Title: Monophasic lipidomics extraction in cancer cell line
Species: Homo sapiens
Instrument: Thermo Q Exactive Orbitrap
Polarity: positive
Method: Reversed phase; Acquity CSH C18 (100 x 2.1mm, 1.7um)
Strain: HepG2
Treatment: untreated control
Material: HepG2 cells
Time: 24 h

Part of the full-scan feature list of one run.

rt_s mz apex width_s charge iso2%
559 730.6209 2.5e6 5 1 14
559 982.6810 1.2e6 5 1 -
559 804.5459 7.5e5 6 1 -
559 752.6016 6.4e5 5 1 -
559 566.5512 5.2e5 14 - -
559 592.5669 4.3e5 6 1 -
559 596.5734 3.0e5 4 1 -
559 413.2664 2.8e5 19 - -
559 313.2739 2.8e5 9 - -
559 697.4789 2.3e5 19 - -
559 942.6884 2.3e5 4 - -
559 354.8670 2.1e5 15 - -
560 552.5359 5.1e6 5 1 8
560 534.5251 2.8e6 5 1 7
560 639.6406 2.2e6 5 1 11
560 960.6988 1.6e6 5 1 -
560 653.6565 6.2e5 5 1 -
560 574.5178 3.1e5 5 - -
561 772.6215 4.5e6 8 1 -
561 820.5853 4.3e6 5 1 -
561 934.6832 3.7e6 5 1 17
561 796.6217 3.0e6 6 1 -
561 956.6648 2.3e6 5 1 18
561 478.3895 1.5e6 21 1 -
561 886.4944 1.2e6 18 1 -
561 679.4712 4.4e5 6 - -
561 827.6640 4.4e5 4 1 -
561 1104.4309 2.9e5 6 1 -
561 516.5145 2.8e5 5 - -
561 1076.6233 2.6e5 3 1 -
561 1098.4151 2.4e5 6 1 -
561 641.5150 2.1e5 6 1 -
561 540.5359 2.4e6 4 1 8
561 663.4969 1.9e6 5 1 12
561 822.6372 1.7e6 6 1 -
561 492.4051 5.5e5 19 1 -
561 728.6215 5.4e5 6 1 -
561 627.6409 5.3e5 5 1 -
561 916.6726 3.9e5 6 1 -
561 700.5909 3.3e5 5 1 -
561 373.9117 3.2e5 15 - -
561 621.6301 2.9e5 6 1 -
561 908.4770 2.7e5 17 1 -
561 672.5575 2.5e5 6 1 -
561 869.6098 2.3e5 13 - -
561 572.8030 2.1e5 13 - -
561 274.2741 2.1e5 23 - -
562 732.5910 1.5e6 6 1 -
562 380.2797 7.7e5 20 1 -
562 382.8659 5.4e5 15 - -
562 262.9069 4.8e5 14 - -
562 452.8441 3.9e5 15 - -
562 474.8261 3.4e5 14 - -
562 392.9424 2.8e5 17 - -
562 430.8622 2.2e5 14 - -
562 829.6408 2.2e5 8 - -
562 366.2640 2.3e6 27 1 -
562 265.1434 3.5e5 31 - -
562 864.5732 2.6e5 11 1 -
562 303.2254 2.2e5 16 - -
563 1052.6927 2.3e6 5 1 26
563 816.5465 1.3e6 5 1 -
563 972.7358 1.2e6 5 1 19
563 842.5924 1.0e6 10 1 17
563 689.5122 9.3e5 6 1 16
563 846.6008 5.6e5 6 1 -
563 994.7173 5.4e5 5 1 -
563 847.6896 5.3e5 5 1 -
563 1096.6565 5.0e5 5 1 -
563 582.5463 4.8e5 6 1 -
563 754.6349 4.5e5 5 1 -
563 936.5103 4.4e5 5 1 -
563 1074.6739 4.2e5 4 1 -
563 934.6387 4.2e5 5 1 -
563 564.5355 4.2e5 5 1 -
563 705.4854 2.3e5 6 1 -
564 711.5674 6.4e5 6 - -
564 782.6062 5.3e5 6 1 -
564 823.6715 3.9e5 6 1 -
564 613.4806 3.8e5 7 1 -
564 1130.4475 3.2e5 9 - -
564 712.5909 3.1e5 5 1 -
564 948.6554 2.6e5 5 1 -
564 726.6055 2.3e5 6 - -
564 567.5551 2.1e5 14 - -
564 1010.4868 2.1e5 6 - -
565 792.5517 5.3e6 8 1 -
565 747.6388 4.8e6 5 1 13
565 946.7189 2.8e6 5 1 19
565 888.6473 2.1e6 6 1 -
565 773.6541 1.9e6 5 1 16
565 912.5097 1.2e6 10 1 15
565 1070.6400 8.9e5 5 1 24
565 1048.6582 7.2e5 5 1 23
565 1073.3081 5.5e5 4 1 63
565 1072.3076 4.7e5 4 - -
565 857.6718 4.3e5 6 1 -
565 1008.7002 4.1e5 6 1 -
565 928.7094 4.0e5 5 - -
565 808.5267 3.8e5 8 1 -
565 629.5523 3.3e5 10 1 -
565 878.6612 2.8e5 6 1 -
565 1102.4449 2.3e5 7 1 -
565 1152.7443 2.2e5 5 1 -
565 1004.4690 2.1e5 6 1 -
566 1026.6762 4.9e6 5 1 20
566 862.6313 2.1e6 5 1 -
566 758.6065 1.7e6 6 1 -
566 968.7010 9.7e5 5 1 21
566 986.7135 8.6e5 6 1 -
566 742.6202 8.3e5 6 1 -
566 856.6522 5.4e5 4 - -
566 870.6704 3.7e5 4 - -
566 812.0117 3.4e5 5 - -
567 834.5979 4.5e6 5 1 16
567 932.5750 1.9e6 5 1 16
567 754.5367 1.5e6 6 1 -
567 702.5434 1.2e6 7 1 -
567 954.5574 8.5e5 5 1 -
567 578.5515 4.4e5 6 1 -
567 899.7222 4.2e5 5 1 -
567 850.5703 3.9e5 4 1 -
567 925.6746 3.9e5 4 1 -
567 874.4936 3.8e5 7 1 -
567 1082.7035 3.1e5 4 1 -
567 1052.5357 2.9e5 5 - -
567 622.5417 2.8e5 7 1 -
567 1172.4940 2.0e5 3 1 -
568 752.5603 3.2e6 5 1 9
568 798.6373 9.4e5 6 1 -
568 860.6127 7.3e5 7 1 -
568 910.6363 5.6e5 6 1 -
568 958.5920 3.7e5 5 1 -
568 639.4974 3.0e5 7 1 -
568 1144.4969 2.4e5 4 1 -
568 1002.7459 2.4e5 4 1 -
568 934.4916 2.2e5 10 1 -
569 634.5413 1.5e6 8 1 13
569 774.5457 3.6e5 4 1 -
569 915.5952 2.7e5 4 1 -
569 900.5109 2.6e5 5 1 -
569 633.5812 2.4e5 5 1 -
569 904.6809 2.0e5 6 1 -
569 782.5698 3.0e6 5 1 -
569 554.5512 1.1e6 5 1 -
569 780.5508 8.0e5 7 1 -
569 778.5747 7.4e5 4 1 -
569 734.6061 5.1e5 5 1 -
569 804.5477 3.7e5 4 1 -
570 1070.7026 6.9e5 4 1 -
570 990.7460 4.8e5 4 1 -
570 820.6209 4.0e5 5 1 -
571 864.6466 5.2e6 5 1 17
571 728.5586 6.9e5 6 1 -
571 818.5622 5.3e5 12 1 -
571 914.6608 2.3e5 3 - -
571 915.6682 2.1e5 3 - -
571 807.6333 3.2e6 5 1 14
571 905.6129 8.5e5 5 1 -
571 732.5906 5.9e5 5 - -
571 927.5933 3.3e5 4 - -
571 1094.4782 3.0e5 4 - -
571 1122.4781 2.9e5 3 - -
572 796.5841 3.9e6 14 1 -
572 523.4721 2.4e6 6 1 -
572 890.6615 2.0e6 9 1 14
572 904.5388 9.1e5 6 1 -
572 966.6831 6.9e5 5 1 -
572 806.6339 5.9e5 4 - -
572 875.6605 4.6e5 5 - -
572 863.7231 3.3e5 4 1 -
572 893.7347 3.0e5 3 - -
573 882.5598 3.5e6 6 1 14
573 944.7032 2.4e6 6 1 -
573 800.5573 9.2e5 6 1 -
573 900.6725 6.1e5 4 - -
573 849.7029 6.0e5 6 1 -
573 763.6979 4.9e5 3 - -
573 820.6513 4.3e5 5 - -
573 482.4053 3.3e5 36 - -
573 541.4836 3.1e5 3 - -
573 902.5753 2.9e5 4 - -
574 781.6198 5.0e6 6 1 15
574 940.6689 2.2e6 6 1 20
574 879.5939 1.8e6 6 1 -
574 684.2031 1.7e6 6 1 55
574 563.4647 1.4e6 5 1 -
574 799.6694 3.2e5 5 - -
575 796.6197 1.3e6 7 1 -
575 285.2423 8.2e5 7 1 -
575 852.6434 7.5e5 10 1 -
575 817.6770 6.6e5 7 1 -
575 576.5717 2.3e5 6 - -
577 901.6730 1.4e6 8 1 -
577 892.6030 1.3e6 10 1 -
577 846.6682 1.1e6 8 1 -
577 1028.5307 6.8e5 7 1 -
577 811.0984 5.6e5 5 - -
577 1082.7016 5.3e5 4 - -
577 956.5736 5.3e5 5 - -
577 1148.4934 4.9e5 6 - -
577 903.7527 2.8e5 5 - -
577 639.4977 2.6e5 8 - -
577 836.6130 6.1e6 8 1 -
577 634.5411 2.4e6 6 1 -
577 826.5696 2.3e6 7 1 24
577 930.5558 2.1e6 6 1 -
577 934.5918 2.0e6 6 1 22
577 875.7190 1.3e6 7 1 -
577 852.5881 8.1e5 7 1 -
577 1120.4949 7.5e5 6 1 -
577 868.6084 7.3e5 8 - -
577 813.1168 7.1e5 5 - -
577 918.6222 4.9e5 7 - -
577 924.5429 3.5e5 6 - -
577 901.7373 3.3e5 6 - -
577 612.5556 3.0e5 6 - -
577 1142.4769 3.0e5 7 - -
578 666.6394 2.8e6 6 1 10
578 799.6061 1.4e6 6 2 -
578 313.2736 1.3e6 16 1 -
578 976.7276 1.0e6 5 1 -
578 889.7396 9.7e5 7 1 -
578 1155.9670 7.4e5 5 1 -
578 822.6343 6.4e5 7 1 -
578 905.7353 4.8e5 7 - -
578 1022.5162 4.4e5 6 - -
578 927.6925 3.4e5 14 - -
578 728.5608 2.5e5 9 - -
578 462.7733 2.3e5 7 - -
579 589.4800 4.4e6 6 1 7
579 833.6492 1.9e6 6 1 -
579 1056.6864 1.8e6 6 1 23
579 788.4973 1.2e6 10 1 -
579 832.6544 1.1e6 9 - -
579 916.6758 9.9e5 8 1 -
579 567.4978 8.3e5 6 1 -
579 605.4559 8.0e5 7 1 -
579 919.7457 7.4e5 8 1 -
579 789.0336 7.4e5 7 - -
579 734.6071 4.3e5 7 - -
579 694.5377 3.9e5 23 - -
579 846.5995 2.9e6 5 1 19
579 554.5508 7.7e5 5 1 -
579 970.7185 7.4e5 7 - -
579 919.6271 5.3e5 8 - -
579 794.6115 4.8e5 5 1 -
580 864.6462 4.2e6 6 - -
580 772.6292 2.1e6 6 1 -
580 944.7026 1.5e6 6 1 22
580 754.6164 5.7e5 5 1 -
580 659.5958 5.7e5 5 - -
580 524.5398 5.7e5 5 1 -
580 962.7152 4.6e5 5 - -
580 329.0054 2.4e5 46 - -
580 941.6055 2.3e5 3 - -
581 660.5566 5.7e6 7 1 13
581 820.5826 2.5e6 5 1 -
581 936.6532 1.3e6 6 1 -
581 807.6321 1.2e6 6 1 -
581 814.5290 8.9e5 12 1 -
581 665.5128 6.7e5 8 1 -
581 936.6976 6.6e5 5 1 -
581 629.5211 5.3e5 4 - -
581 740.5584 5.3e5 4 - -
581 966.6868 3.7e5 4 1 -
581 885.7051 3.2e5 4 - -
581 681.4850 3.0e5 14 - -
581 643.5305 2.3e5 5 - -
582 629.5508 3.7e6 5 1 12
582 857.6731 3.0e6 6 1 15
582 827.6333 2.3e6 6 1 9
582 311.2580 2.1e6 8 1 -
582 339.2893 2.0e6 6 1 -
582 808.5233 1.6e6 6 1 -
582 871.6904 1.3e6 6 1 -
582 798.6405 1.2e6 9 1 -
582 593.5138 1.1e6 6 1 -
582 696.6500 9.4e5 8 1 19
582 1028.6868 4.9e5 4 1 -
582 906.4918 2.7e5 5 - -
582 703.5762 2.7e5 18 - -
583 631.4706 1.6e6 5 1 10
583 686.5717 1.3e6 5 1 -
583 818.5646 7.1e5 6 1 -
583 1004.4687 5.3e5 6 1 -
584 912.5095 2.3e6 6 1 -
584 1181.9882 9.1e5 8 1 41
584 1010.4886 3.9e5 4 - -
584 1102.4482 3.6e5 6 1 -
584 632.5997 3.2e5 5 - -
584 691.5274 2.2e5 3 - -
584 928.4787 2.1e5 4 - -
584 666.6045 2.0e5 14 - -
585 822.6003 2.4e6 6 1 -
585 974.7139 1.7e6 5 1 -
585 890.6629 8.5e5 11 - -
585 1130.4456 5.0e5 4 1 -
585 934.4914 4.5e5 6 1 -
585 1124.4284 3.6e5 4 1 -
585 606.5825 2.6e5 5 - -
585 872.6168 2.6e5 4 - -
585 1032.4719 2.4e5 3 - -
585 815.6993 2.4e5 4 - -
586 996.6955 9.7e5 5 1 20
586 824.6588 8.1e5 7 1 -
586 956.5732 5.3e5 4 1 -
586 778.5800 4.8e5 7 1 -
586 626.5729 2.9e5 6 - -
586 844.5800 2.1e5 3 - -
587 780.5509 5.3e5 4 1 -
587 862.6305 4.1e5 11 1 -
587 1155.0235 4.0e5 4 1 30
587 654.6045 3.4e5 5 1 -
587 637.6608 3.1e5 5 1 -
587 551.5576 3.0e5 3 - -
587 639.6405 7.4e5 5 1 -
587 948.6979 6.6e5 4 1 23
587 382.8660 6.3e5 5 - -
587 970.6782 4.6e5 4 1 -
587 960.6068 2.4e5 7 1 -
588 667.6718 3.8e6 4 1 12
588 588.5333 3.6e6 5 1 9
588 742.5370 1.9e6 4 1 -
588 1132.0955 1.3e6 4 1 35
588 862.4948 5.6e5 4 1 -
588 1154.0775 4.7e5 4 1 38
588 530.5306 4.1e5 5 1 -
588 625.6264 3.5e5 5 1 -
588 683.6671 2.7e5 5 1 -
588 896.5756 2.7e5 5 1 -
588 579.5354 2.2e5 8 - -
589 610.5875 2.3e6 7 1 10
589 846.6381 1.9e6 7 1 -
589 624.6048 9.4e5 7 1 -
589 679.6100 7.8e5 7 - -
589 818.5919 7.0e5 23 1 -
589 604.5075 2.9e5 5 - -
589 735.4568 2.9e5 8 1 -
589 962.6693 2.6e5 4 1 -
589 697.6827 2.0e5 5 - -
589 1040.6927 1.2e6 4 1 21
589 354.2854 1.1e6 183 - -
589 764.5758 8.7e5 44 - -
589 1181.0411 7.9e5 7 1 30
589 680.6172 7.4e5 7 1 -
589 960.7348 7.2e5 4 1 -
589 1084.6563 2.9e5 5 1 -
589 982.7161 2.6e5 4 1 -
589 694.6358 2.3e5 7 1 -
590 652.5897 5.4e5 11 1 -
590 1106.4472 5.3e5 9 1 -
590 639.5750 3.5e5 9 - -
590 600.5210 3.4e5 13 - -
590 829.6796 2.0e5 7 - -
591 773.6531 5.6e6 6 1 13
591 796.6218 3.0e6 6 1 -
591 1006.7406 9.7e5 5 1 20
591 822.6369 7.6e5 7 1 -
591 946.7193 7.3e5 5 1 -
591 837.6861 7.0e5 6 1 -
591 1028.7228 7.0e5 5 1 -
591 622.5407 4.7e5 5 1 -
591 572.5249 3.9e5 5 1 -
591 968.7011 3.9e5 5 1 -
591 624.5580 3.4e5 7 - -
591 754.5741 3.4e5 6 1 -
591 577.4812 2.4e5 6 - -
591 706.5739 2.3e5 5 - -
591 1008.4707 2.2e5 9 1 -
591 911.4975 2.2e5 8 - -
591 1122.4137 2.1e5 8 - -
592 888.5104 2.4e6 9 1 13
592 920.7041 1.7e6 5 1 16
592 942.6857 9.3e5 6 1 -
592 784.5281 7.3e5 7 1 19
592 809.6499 7.1e5 6 1 -
592 790.5330 6.5e5 8 1 -
592 980.4698 4.5e5 7 1 -
592 337.2740 4.3e5 7 1 -
592 907.6278 2.7e5 5 - -
592 327.0084 2.6e5 143 - -
593 782.6511 3.2e6 5 1 10
593 826.6318 2.3e6 5 1 -
593 794.5661 2.2e6 8 1 -
593 852.6478 1.4e6 5 1 12
593 605.5511 1.2e6 5 1 -
593 833.6753 9.2e5 5 1 16
593 868.6060 6.1e5 9 1 -
593 1078.4477 4.5e5 7 1 -
593 847.6896 4.4e5 6 1 -
593 986.4877 4.2e5 9 1 -
593 624.2360 2.6e5 6 1 -
593 915.5311 2.6e5 18 - -
593 881.6124 2.4e5 6 1 -
593 631.5656 2.1e5 5 - -
593 859.6890 2.1e5 5 1 -
594 778.6209 3.9e6 10 1 13
594 641.5121 2.5e6 7 1 12
594 738.6251 2.0e6 5 1 16
